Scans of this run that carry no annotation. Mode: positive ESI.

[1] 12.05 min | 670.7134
388.246 | 25; 417.265 | 23; 424.774 | 22; 453.297 | 25
525.348 | 29; 533.851 | 25; 562.360 | 28; 584.385 | 22
655.933 | 29; 656.200 | 21; 656.434 | 30; 659.207 | 21
666.931 | 21; 667.121 | 20; 667.197 | 100; 667.451 | 99
667.704 | 45; 667.780 | 28; 667.945 | 30; 668.458 | 41
668.783 | 22

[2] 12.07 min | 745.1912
186.127 | 1; 351.226 | 1; 380.248 | 1; 389.252 | 1
409.269 | 1; 409.772 | 1; 438.289 | 2; 438.788 | 1
447.294 | 1; 467.310 | 1; 467.810 | 1; 496.333 | 1
496.834 | 1; 505.335 | 1; 525.355 | 1; 554.378 | 1
563.375 | 1; 583.902 | 1; 621.419 | 1; 679.457 | 1
725.499 | 2; 725.836 | 2; 726.165 | 1; 726.502 | 1
737.500 | 1; 743.258 | 1; 743.506 | 1; 745.180 | 100

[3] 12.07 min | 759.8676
117.096 | 43; 175.138 | 56; 389.253 | 49; 402.259 | 81
431.280 | 66; 438.289 | 66; 460.301 | 81; 467.312 | 69
489.324 | 74; 496.337 | 100; 518.347 | 50; 525.351 | 55
737.510 | 47; 740.244 | 77; 740.505 | 49; 744.852 | 66
745.180 | 56

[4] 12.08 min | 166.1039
83.064 | 14; 107.067 | 7; 121.082 | 5; 123.090 | 6
124.091 | 100; 125.094 | 11

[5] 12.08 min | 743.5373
380.248 | 15; 389.253 | 16; 409.271 | 19; 409.771 | 10
438.291 | 29; 438.793 | 14; 447.293 | 17; 467.310 | 29
467.810 | 14; 496.334 | 17; 505.336 | 18; 525.351 | 19
525.856 | 11; 554.377 | 16; 583.394 | 13; 621.420 | 18
679.465 | 13; 725.497 | 24; 725.828 | 20; 737.500 | 16
739.990 | 39; 740.180 | 21; 740.248 | 61; 740.496 | 100
740.747 | 43; 740.844 | 12; 740.997 | 31; 741.250 | 21

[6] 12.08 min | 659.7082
158.967 | 13; 175.136 | 10; 216.924 | 12; 226.953 | 19
424.275 | 14; 468.302 | 10; 482.317 | 13; 505.340 | 10
569.364 | 9; 569.882 | 10; 644.921 | 14; 645.180 | 31
645.430 | 14; 645.683 | 13; 655.936 | 23; 656.190 | 88
656.444 | 100; 656.695 | 42; 656.942 | 47; 657.192 | 23
657.377 | 11; 657.434 | 10

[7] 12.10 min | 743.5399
351.228 | 16; 380.246 | 24; 409.269 | 42; 409.771 | 16
438.291 | 35; 438.790 | 17; 447.295 | 28; 467.313 | 41
467.815 | 19; 496.329 | 35; 496.831 | 15; 505.331 | 18
525.353 | 29; 525.855 | 16; 583.397 | 17; 621.421 | 18
679.462 | 15; 725.498 | 19; 725.837 | 18; 729.236 | 19
737.504 | 31; 739.997 | 44; 740.178 | 23; 740.245 | 97
740.501 | 100; 740.750 | 67; 740.838 | 19; 740.992 | 32

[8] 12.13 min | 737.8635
117.096 | 32; 175.136 | 29; 186.127 | 41; 313.202 | 23
351.228 | 32; 371.244 | 24; 380.248 | 71; 380.751 | 31
389.255 | 42; 409.268 | 62; 409.770 | 36; 438.290 | 80
438.794 | 52; 447.294 | 58; 467.311 | 100; 467.809 | 39
468.313 | 22; 496.332 | 84; 496.835 | 29; 505.334 | 24
525.352 | 50; 525.856 | 31; 554.372 | 49; 554.874 | 33
563.379 | 27; 583.395 | 29; 583.896 | 22; 718.240 | 38

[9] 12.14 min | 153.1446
96.085 | 12; 110.090 | 6; 111.096 | 9; 124.091 | 4
125.113 | 5; 135.095 | 4; 136.102 | 10; 137.097 | 4
151.127 | 10; 153.143 | 100

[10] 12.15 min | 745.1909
380.249 | 1; 389.255 | 1; 409.270 | 1; 409.772 | 1
438.292 | 1; 438.792 | 1; 447.294 | 1; 467.310 | 1
467.813 | 1; 496.335 | 1; 505.343 | 1; 525.355 | 1
525.856 | 1; 583.396 | 1; 621.417 | 1; 679.464 | 1
725.835 | 1; 729.494 | 1; 737.498 | 1; 743.004 | 1
743.257 | 1; 743.504 | 1; 745.183 | 100

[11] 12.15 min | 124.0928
62.935 | 4; 79.059 | 11; 83.066 | 37; 95.067 | 6
105.049 | 10; 106.070 | 29; 107.076 | 14; 108.069 | 4
109.078 | 5; 120.085 | 14; 121.093 | 30; 122.101 | 57
124.092 | 100

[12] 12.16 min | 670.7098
216.924 | 2; 226.954 | 2; 336.069 | 1; 417.764 | 1
431.284 | 1; 432.268 | 1; 525.357 | 1; 540.350 | 1
583.408 | 1; 633.924 | 1; 659.446 | 1; 666.305 | 1
667.450 | 1; 667.792 | 1; 667.970 | 1; 668.793 | 1
670.702 | 100

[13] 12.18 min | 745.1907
409.271 | 1; 438.293 | 1; 447.294 | 1; 467.311 | 1
467.814 | 1; 496.333 | 1; 496.838 | 1; 525.351 | 1
554.377 | 1; 728.993 | 1; 729.238 | 1; 729.494 | 1
737.508 | 1; 743.253 | 1; 743.504 | 1; 745.183 | 100

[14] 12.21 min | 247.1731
107.067 | 9; 124.091 | 100; 125.094 | 6; 148.091 | 30
165.117 | 18; 189.120 | 5

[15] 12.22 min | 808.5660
99.085 | 2; 117.095 | 1; 158.968 | 3; 175.138 | 1
226.956 | 6; 233.180 | 1; 380.761 | 1; 388.244 | 1
409.771 | 1; 417.771 | 1; 433.286 | 1; 438.788 | 1
446.286 | 2; 447.292 | 2; 504.333 | 1; 525.353 | 2
539.841 | 1; 621.416 | 1; 695.448 | 1; 737.510 | 2
744.853 | 1; 759.522 | 4; 759.861 | 5; 760.191 | 4
760.527 | 2; 785.152 | 1; 795.539 | 1; 808.556 | 100

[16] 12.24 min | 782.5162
429.300 | 23; 759.529 | 100; 759.852 | 42; 760.191 | 47
760.520 | 42; 760.859 | 42; 779.208 | 45

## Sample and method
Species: Mus musculus
MS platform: impact
Sample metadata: method: LC-MS C18 positive ESI, maXis Impact; material: feces; extract: 50% methanol; latitude and longitude as deposited: 32.84 N, 117.26 W; health: healthy; treatment: uninfected control; infection phase: post; time: day 64 post-infection
MassIVE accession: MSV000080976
